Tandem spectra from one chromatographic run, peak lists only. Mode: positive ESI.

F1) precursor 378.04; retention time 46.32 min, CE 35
309.97|100%

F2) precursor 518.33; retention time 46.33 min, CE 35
184.09|100%  500.32|61%

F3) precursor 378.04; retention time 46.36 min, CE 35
310.00|100%

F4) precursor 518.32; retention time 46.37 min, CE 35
184.07|100%  500.31|61%

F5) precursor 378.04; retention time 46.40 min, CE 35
309.98|100%

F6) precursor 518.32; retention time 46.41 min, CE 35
184.17|100%  500.33|62%

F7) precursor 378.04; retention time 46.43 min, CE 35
309.97|100%

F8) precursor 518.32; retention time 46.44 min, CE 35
184.06|100%  500.35|58%

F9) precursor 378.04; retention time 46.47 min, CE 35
309.97|100%

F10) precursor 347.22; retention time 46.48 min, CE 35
119.20|3%  135.12|5%  149.05|4%  205.13|4%  233.22|12%  247.18|6%  261.14|30%  263.17|21%  278.11|100%  315.25|12%

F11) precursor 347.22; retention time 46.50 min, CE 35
110.02|5%  111.19|3%  206.33|4%  219.16|6%  233.12|8%  235.24|4%  261.21|23%  263.14|23%  278.11|100%  315.32|9%

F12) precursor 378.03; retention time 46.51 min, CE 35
309.99|100%

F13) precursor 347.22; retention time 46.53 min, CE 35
135.12|4%  149.21|5%  162.97|4%  233.24|10%  247.22|9%  259.26|3%  261.13|39%  263.16|24%  278.10|100%  315.37|13%

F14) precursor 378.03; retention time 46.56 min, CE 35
310.00|100%

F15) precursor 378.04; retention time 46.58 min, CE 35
309.98|100%

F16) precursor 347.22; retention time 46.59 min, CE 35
135.04|5%  219.17|8%  233.20|13%  235.18|5%  261.12|51%  263.08|21%  265.28|5%  278.12|100%  315.23|17%  317.22|9%

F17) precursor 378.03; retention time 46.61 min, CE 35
309.95|100%

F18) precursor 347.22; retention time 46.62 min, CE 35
135.17|6%  219.29|8%  233.13|7%  247.35|7%  261.20|57%  263.19|26%  278.06|100%  278.92|9%  315.18|15%  317.23|19%

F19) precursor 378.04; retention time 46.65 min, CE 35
309.97|100%

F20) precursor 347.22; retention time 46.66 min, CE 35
219.13|8%  233.21|11%  261.22|72%  263.17|30%  265.25|6%  278.07|100%  279.00|26%  300.93|15%  317.26|59%  329.25|14%

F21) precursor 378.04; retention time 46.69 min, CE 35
309.94|100%

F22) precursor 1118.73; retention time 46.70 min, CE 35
699.57|100%  755.61|60%  801.86|59%  874.52|56%  930.41|75%  989.10|93%  1007.07|78%  1064.00|58%  1071.81|87%  1075.09|84%

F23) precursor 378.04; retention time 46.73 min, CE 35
309.95|100%

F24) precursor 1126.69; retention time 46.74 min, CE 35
996.65|7%  997.59|5%  1040.59|5%  1066.58|11%  1067.65|88%  1068.61|100%  1097.62|3%  1098.72|4%  1107.67|19%  1108.65|28%

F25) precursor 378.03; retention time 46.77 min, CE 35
309.98|100%

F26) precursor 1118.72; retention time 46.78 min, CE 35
656.54|50%  684.62|53%  896.46|60%  962.65|60%  978.39|47%  982.93|50%  1002.54|100%  1039.70|58%  1086.18|61%  1091.65|100%

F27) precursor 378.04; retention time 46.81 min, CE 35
309.98|100%

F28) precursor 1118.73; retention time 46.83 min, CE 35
655.25|44%  693.31|56%  743.22|40%  763.44|41%  771.26|42%  788.66|52%  855.83|65%  989.78|39%  1026.45|100%  1054.64|73%

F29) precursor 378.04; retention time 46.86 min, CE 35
309.95|100%

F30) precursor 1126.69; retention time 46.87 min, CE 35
996.72|7%  997.73|7%  1039.70|3%  1040.64|5%  1066.80|14%  1067.77|82%  1068.69|100%  1098.71|4%  1107.63|16%  1108.65|32%

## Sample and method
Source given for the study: Jatropha curcas
Instrument: LTQ-FT (Thermo Fisher Scientific)
Sample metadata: isolate: KDRI2022_MSR1_SSP003; tissue: leaf; organism: Jatropha curcas
Title: Jatropha curcas leaf metabolite analysis
